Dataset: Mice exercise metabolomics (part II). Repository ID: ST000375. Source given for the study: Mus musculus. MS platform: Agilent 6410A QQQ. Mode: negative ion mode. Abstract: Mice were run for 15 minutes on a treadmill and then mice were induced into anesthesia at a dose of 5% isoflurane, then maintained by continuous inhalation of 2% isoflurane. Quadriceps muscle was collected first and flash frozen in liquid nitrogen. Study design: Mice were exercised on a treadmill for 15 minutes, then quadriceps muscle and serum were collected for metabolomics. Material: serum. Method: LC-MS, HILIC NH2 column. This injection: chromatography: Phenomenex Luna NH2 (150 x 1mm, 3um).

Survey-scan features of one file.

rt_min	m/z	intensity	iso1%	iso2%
9.51	248.045	2.4e3	-	-
9.59	248.974	7.1e3	-	-
9.84	980.016	4.4e4	23	-
10.16	274.053	2.7e3	-	-
10.23	157.124	2.3e3	-	-
10.49	208.936	8.2e3	-	-
11.18	59.016	3.0e3	-	-
11.23	141.018	7.7e3	-	-
11.46	247.044	1.1e4	-	-
11.78	288.911	3.0e3	-	-
12.16	199.806	2.4e3	-	-
12.28	261.058	3.0e3	19	-
12.33	274.053	2.5e3	-	-
12.58	247.042	1.3e4	16	-
12.61	154.950	2.6e3	-	-
12.63	232.928	9.2e3	-	-
12.66	208.937	1.2e4	-	-
12.66	249.041	5.1e3	-	-
12.68	255.234	4.8e3	-	-
12.96	162.840	2.6e3	-	-
13.03	195.812	3.8e3	-	-
13.14	208.936	1.4e4	-	-
13.14	160.843	2.5e3	-	-
13.23	966.001	6.7e3	-	-
13.31	325.021	3.0e3	28	-
13.34	210.933	7.0e3	-	-
13.34	207.071	4.6e3	-	-
13.43	134.896	3.1e3	18	-
13.43	199.807	2.3e3	-	-
13.44	154.948	2.7e3	-	-
13.46	286.913	9.9e3	-	-
13.48	234.923	3.0e3	-	-
13.49	232.926	1.3e4	-	-
13.49	982.018	2.6e3	-	-
13.58	172.968	5.8e3	-	-
13.58	325.028	2.7e3	-	-
13.66	249.040	3.4e3	-	-
13.68	210.934	7.7e3	-	-
13.68	172.961	5.9e3	-	-
13.68	288.912	5.3e3	-	-
13.69	247.044	7.7e3	-	-
13.69	234.925	4.1e3	-	-
13.71	325.021	2.4e3	-	-
13.71	162.842	2.2e3	-	-
13.73	154.950	3.0e3	-	-
13.89	255.236	4.6e3	20	-
13.94	248.974	4.1e3	-	-
13.96	234.926	3.5e3	-	-
14.06	207.074	4.0e3	-	-
14.18	249.039	3.3e3	-	-
14.19	197.809	4.4e3	-	-
14.23	162.841	2.4e3	-	-
14.31	233.927	2.9e3	-	-
14.33	160.844	3.3e3	-	-
14.34	134.896	3.2e3	-	-
14.39	248.975	4.4e3	-	-
14.41	287.915	2.3e3	-	-
14.46	172.963	6.9e3	-	-
14.48	247.044	6.3e3	-	-
14.48	195.813	3.9e3	-	-
14.53	197.810	4.7e3	-	-
14.54	199.808	2.4e3	-	-
14.59	233.926	3.2e3	-	-
14.63	194.912	2.5e3	-	-
14.71	249.040	2.7e3	-	-
14.79	175.046	7.2e3	-	-
14.79	160.845	3.0e3	-	-
14.83	233.928	3.3e3	-	-
14.83	199.807	2.2e3	-	-
14.86	258.925	2.6e3	-	-
14.88	234.925	3.1e3	-	-
14.94	210.934	8.0e3	-	-
15.03	248.976	4.4e3	-	-
15.09	287.914	2.6e3	-	-
15.14	175.047	6.5e3	-	-
15.18	162.842	2.9e3	-	-
15.21	208.937	1.8e4	-	-
15.21	288.912	6.8e3	-	-
15.23	286.914	1.5e4	-	-
15.24	172.960	7.9e3	-	-
15.28	232.927	2.0e4	-	-
15.28	233.927	4.0e3	-	-
15.31	154.950	3.6e3	-	-
15.31	336.901	2.4e3	-	-
15.39	364.892	2.9e3	-	-
15.43	232.928	2.1e4	-	-
15.43	172.961	7.1e3	-	-
15.46	288.913	7.4e3	-	-
15.46	210.935	7.4e3	-	-
15.46	258.925	2.6e3	-	-
15.48	255.236	3.8e3	-	-
15.48	292.895	2.5e3	-	-
15.49	286.915	1.4e4	-	-
15.51	197.812	3.8e3	-	-
15.54	210.938	6.8e3	-	-
15.56	234.929	2.6e3	-	-
15.56	336.901	2.3e3	29	-
15.61	208.937	1.7e4	-	-
15.61	286.913	1.4e4	-	-
15.61	210.934	7.2e3	-	-
15.63	234.925	3.0e3	-	-
15.64	255.234	3.7e3	-	-
15.64	197.810	3.6e3	-	-
15.64	233.928	3.4e3	-	-
15.68	172.961	8.2e3	-	-
15.69	286.916	1.4e4	17	48
15.69	175.046	7.0e3	13	-
15.69	134.897	3.4e3	-	-
15.69	258.924	3.0e3	-	-
15.69	272.887	2.3e3	-	-
15.71	234.928	3.1e3	-	-
15.73	247.044	4.5e3	-	-
15.73	195.813	2.8e3	-	-
15.74	208.940	1.6e4	-	-
15.74	172.965	7.5e3	-	-
15.74	197.815	3.7e3	-	-
15.78	247.048	4.0e3	-	-
15.78	154.954	3.7e3	-	-
15.83	207.073	4.2e3	-	-
15.86	310.891	3.8e3	-	-
15.88	329.033	1.0e4	17	-
15.88	312.888	9.4e3	-	-
15.88	314.884	8.1e3	-	-
15.88	194.911	5.4e3	-	-
15.88	313.885	3.0e3	-	-
15.89	315.047	3.2e3	-	-
15.93	194.907	5.3e3	-	-
15.98	188.058	9.6e3	-	-
15.99	344.007	8.1e3	17	-
15.99	210.934	6.3e3	-	-
15.99	234.927	2.6e3	-	-
16.01	161.844	4.0e3	-	-
16.01	159.847	3.8e3	-	-
16.03	225.075	2.5e3	-	-
16.16	207.089	4.7e3	16	-
16.16	134.913	2.6e3	-	-
16.16	195.831	2.5e3	-	-
16.18	255.253	3.6e3	19	-
16.19	137.047	1.2e5	-	-
16.19	119.036	2.6e4	-	-
16.19	241.022	9.0e3	-	-
16.19	175.064	6.6e3	-	-
16.19	318.999	5.4e3	-	-
16.19	74.041	4.6e3	-	-
16.21	197.828	2.8e3	-	-
16.21	240.023	2.4e3	-	-
16.29	154.960	4.0e3	-	-
16.29	207.080	3.9e3	-	-
16.29	248.982	3.1e3	-	-
16.29	233.935	2.9e3	-	-
16.29	197.819	2.7e3	-	-
16.29	234.932	2.5e3	-	-
16.31	286.921	1.1e4	14	45
16.33	138.980	2.4e3	-	-
16.34	138.986	2.7e3	-	-
16.39	172.966	7.4e3	-	-
16.39	137.036	6.6e3	-	-
16.39	197.815	2.7e3	-	-
16.41	265.051	3.0e4	-	-
16.43	210.940	5.8e3	-	-
16.43	207.077	4.1e3	20	-
16.46	171.074	5.5e3	9	-
16.48	194.914	4.0e3	-	-
16.49	272.890	2.5e3	-	-
16.51	255.240	3.6e3	-	-
16.53	207.082	3.8e3	-	-
16.54	366.935	6.1e3	-	-
16.54	270.950	2.4e3	-	-
16.56	288.953	1.4e4	16	13
16.56	287.952	4.1e3	-	-
16.56	258.928	2.9e3	-	-
16.59	154.961	3.8e3	-	-
16.61	286.924	1.2e4	-	-
16.61	210.945	7.1e3	12	-
16.61	258.934	2.7e3	-	-
16.61	312.917	2.3e3	-	-
16.68	207.073	4.3e3	-	-
16.68	258.927	2.9e3	25	-
16.73	175.048	7.4e3	-	-
16.76	197.812	2.9e3	-	-
16.79	361.078	6.6e4	-	-
16.79	360.077	7.3e3	-	-
16.79	419.038	2.7e3	-	-
16.83	955.972	1.8e4	-	-
16.83	194.912	2.8e3	-	-
16.91	248.975	3.0e3	-	-
16.93	233.930	3.8e3	-	-
16.94	364.892	3.2e3	-	-
16.98	232.929	2.1e4	-	-
16.98	247.045	4.2e3	-	-
16.98	287.917	2.4e3	-	-
16.99	195.815	2.4e3	-	-
17.01	288.915	6.9e3	-	-
17.01	255.236	3.9e3	-	-
17.03	287.915	2.3e3	-	-
17.09	207.075	3.9e3	-	-
17.13	194.913	2.5e3	-	-
17.14	966.001	6.5e3	-	-
17.16	255.239	3.9e3	-	-
17.18	234.926	3.5e3	-	-
17.18	174.955	3.3e3	-	-
17.23	194.911	2.7e3	-	-
17.28	207.072	4.1e3	-	-
17.28	195.813	2.4e3	-	-
17.33	154.952	4.8e3	-	-
17.34	175.047	7.1e3	-	-
17.34	197.813	2.5e3	-	-
17.41	210.936	7.9e3	10	12
17.41	255.239	3.5e3	-	-
17.41	292.895	2.5e3	-	-
17.43	197.810	3.1e3	-	-
17.48	255.236	3.8e3	-	-
17.48	336.901	2.8e3	-	-
17.49	210.934	7.7e3	-	-
17.51	208.938	1.8e4	-	-
17.51	956.975	4.1e3	-	-
17.53	247.043	4.1e3	-	-
17.53	805.987	4.0e3	-	-
17.54	233.927	3.7e3	-	-
17.56	172.961	9.9e3	-	-
17.56	207.072	3.9e3	-	-
17.58	980.016	5.0e4	24	6
17.58	957.970	6.4e3	26	-
17.58	154.950	4.8e3	-	-
17.58	996.011	3.2e3	38	-
17.58	258.923	3.0e3	-	-
17.58	248.975	2.5e3	-	-
17.59	286.915	1.5e4	-	-
17.74	233.927	4.0e3	-	-
17.76	172.960	1.1e4	-	-
17.76	175.046	7.0e3	-	-
17.78	287.916	2.9e3	-	-
17.79	234.925	3.8e3	-	-
17.83	154.950	4.5e3	16	-
17.83	255.237	3.6e3	22	-
17.83	292.898	2.6e3	-	-
17.89	208.937	1.8e4	-	-
17.91	336.901	3.3e3	-	-
17.94	247.044	3.8e3	-	-
17.98	312.913	2.6e3	-	-
17.99	258.925	3.6e3	-	-
17.99	996.011	3.4e3	24	-
17.99	978.978	3.4e3	-	-
17.99	197.812	2.5e3	-	-
18.01	207.072	4.3e3	-	-
18.03	347.042	4.4e3	-	-
18.06	232.927	2.2e4	-	-
18.06	287.913	2.4e3	-	-
18.08	288.912	7.2e3	-	-
18.11	232.930	2.3e4	-	-
18.11	310.906	2.3e3	-	-
18.11	195.816	2.2e3	-	-
18.13	255.238	3.5e3	15	-
18.16	292.893	3.0e3	-	-
18.23	197.810	2.8e3	-	-
18.24	209.938	2.5e3	-	-
18.26	248.974	2.3e3	-	-
18.28	364.892	3.3e3	-	-
18.31	232.926	2.5e4	16	13
18.31	208.936	1.7e4	-	-
18.36	255.236	3.8e3	-	-
18.39	286.914	1.5e4	-	-
18.39	288.914	7.3e3	-	-
18.41	234.928	3.1e3	-	-
18.46	258.926	4.2e3	-	-
18.48	172.963	1.1e4	-	-
18.48	210.937	7.7e3	11	-
18.49	208.940	1.8e4	-	-
18.54	288.910	7.2e3	-	-
18.54	255.233	3.4e3	-	-
18.54	312.910	3.1e3	-	-
18.58	233.925	3.4e3	-	-
18.68	456.970	2.8e3	32	19
18.69	197.042	1.3e5	-	-
18.69	191.022	3.5e4	8	-
18.69	301.016	2.6e4	9	6
18.69	378.993	2.4e4	14	11
18.69	116.028	1.6e4	-	-
18.69	300.018	8.3e3	-	-
18.69	417.099	6.9e3	17	-
18.69	372.972	6.7e3	23	16
18.69	377.995	6.6e3	-	-
18.69	196.039	3.8e3	-	-
18.69	431.115	3.5e3	18	-
18.69	134.038	2.9e3	-	-
18.69	179.032	2.4e3	-	-
18.71	294.996	7.9e3	14	-
18.71	111.012	2.6e3	-	-
18.76	175.046	7.2e3	15	-
18.88	255.238	3.2e3	-	-
18.94	336.901	4.2e3	-	-
18.96	191.022	6.8e3	-	-
19.09	343.997	3.3e3	-	-
19.11	287.915	2.9e3	-	-
19.13	234.925	3.3e3	-	-
19.13	310.905	2.3e3	-	-
19.26	78.961	4.9e3	-	-
19.26	207.072	4.2e3	-	-
19.26	234.922	3.4e3	-	-
19.26	227.947	3.1e3	-	-
19.26	149.971	2.8e3	-	-
19.28	167.981	1.4e4	-	-
19.28	323.936	8.5e3	16	-
19.28	245.959	6.1e3	12	-
19.28	78.963	6.1e3	-	-
19.28	401.912	3.2e3	-	-
19.28	197.810	2.5e3	-	-
19.36	312.909	3.3e3	-	-
19.44	258.923	4.6e3	-	-
19.48	208.937	1.8e4	-	-
19.49	172.960	1.2e4	-	-
19.49	233.927	3.8e3	-	-
19.49	247.044	3.5e3	-	-
19.49	364.889	2.5e3	34	-
19.54	234.930	2.8e3	-	-
19.54	287.920	2.3e3	-	-
19.56	175.052	7.1e3	-	-
19.56	312.914	3.2e3	-	-
19.58	208.943	1.6e4	-	-
19.58	286.920	1.4e4	-	-
19.58	154.956	6.1e3	-	-
19.59	210.941	7.2e3	-	-
19.59	207.078	4.5e3	-	-
19.66	191.024	2.9e3	-	-
19.66	197.044	2.5e3	-	-
19.68	364.891	2.8e3	-	-
19.71	172.962	1.2e4	-	-
19.73	336.902	4.4e3	-	-
19.73	312.910	3.3e3	33	-
19.76	175.046	7.8e3	-	-
19.78	288.913	7.4e3	-	-
19.78	234.925	3.4e3	-	-
19.79	210.934	7.7e3	-	-
19.79	233.928	3.9e3	-	-
19.81	154.951	5.9e3	-	-
19.81	287.915	2.4e3	-	-
19.83	232.928	2.2e4	-	-
19.83	208.938	1.7e4	-	-
19.83	207.076	3.9e3	-	-
19.86	258.929	5.1e3	-	-
19.88	232.932	2.2e4	-	-
19.88	336.905	4.8e3	-	-
19.88	292.898	3.0e3	-	-
19.89	172.965	1.2e4	-	-
19.89	175.050	7.0e3	-	-
19.91	208.942	1.7e4	-	-
19.91	234.930	3.2e3	-	-
19.94	232.927	2.2e4	-	-
19.94	292.893	2.7e3	-	-
19.99	172.960	1.2e4	-	-
19.99	191.022	2.4e3	-	-
20.01	344.002	6.2e3	-	-
20.03	345.014	1.1e4	-	-
20.03	258.924	4.9e3	-	-
20.08	197.811	2.3e3	-	-
20.11	208.939	1.7e4	-	-
20.16	247.045	3.2e3	-	-
20.16	191.024	2.3e3	-	-
20.19	258.927	5.1e3	-	-
20.24	255.238	3.4e3	-	-
20.24	247.049	3.3e3	-	-
20.26	232.929	2.2e4	-	-
20.26	210.936	7.1e3	-	-
20.26	154.951	6.7e3	-	-
20.38	172.964	1.3e4	-	-
20.48	208.937	1.7e4	-	-
20.49	364.893	2.8e3	-	-
20.51	175.046	7.1e3	-	-
20.56	233.928	3.9e3	-	-
20.58	286.915	1.3e4	-	-
20.58	234.927	3.5e3	-	-
20.61	292.895	2.7e3	26	-
20.66	172.961	1.3e4	-	-
20.69	154.954	7.4e3	-	-
20.69	396.869	2.2e3	-	-
20.73	287.915	2.5e3	-	-
20.74	247.043	3.1e3	-	-
20.74	310.905	2.4e3	-	-
20.81	343.995	2.7e3	-	-
20.83	136.940	2.5e3	-	-
20.86	312.911	4.0e3	-	-
20.89	288.913	7.1e3	-	-
20.91	233.927	3.8e3	-	-
20.93	258.924	5.8e3	-	-
20.99	154.949	7.4e3	-	-
21.01	286.918	1.3e4	16	-
21.06	232.930	2.1e4	-	-
21.09	207.076	4.2e3	-	-
21.11	172.963	1.3e4	-	-
21.11	210.938	6.5e3	-	-
21.11	336.902	5.6e3	-	-
21.18	175.045	7.1e3	-	-
21.19	172.960	1.4e4	-	-
21.21	247.043	3.1e3	-	-
21.23	364.893	2.8e3	-	-
21.26	208.939	1.5e4	-	-
21.26	175.048	7.7e3	-	-
21.29	258.925	5.8e3	-	-
21.31	210.936	7.0e3	-	-
21.31	292.894	2.8e3	-	-
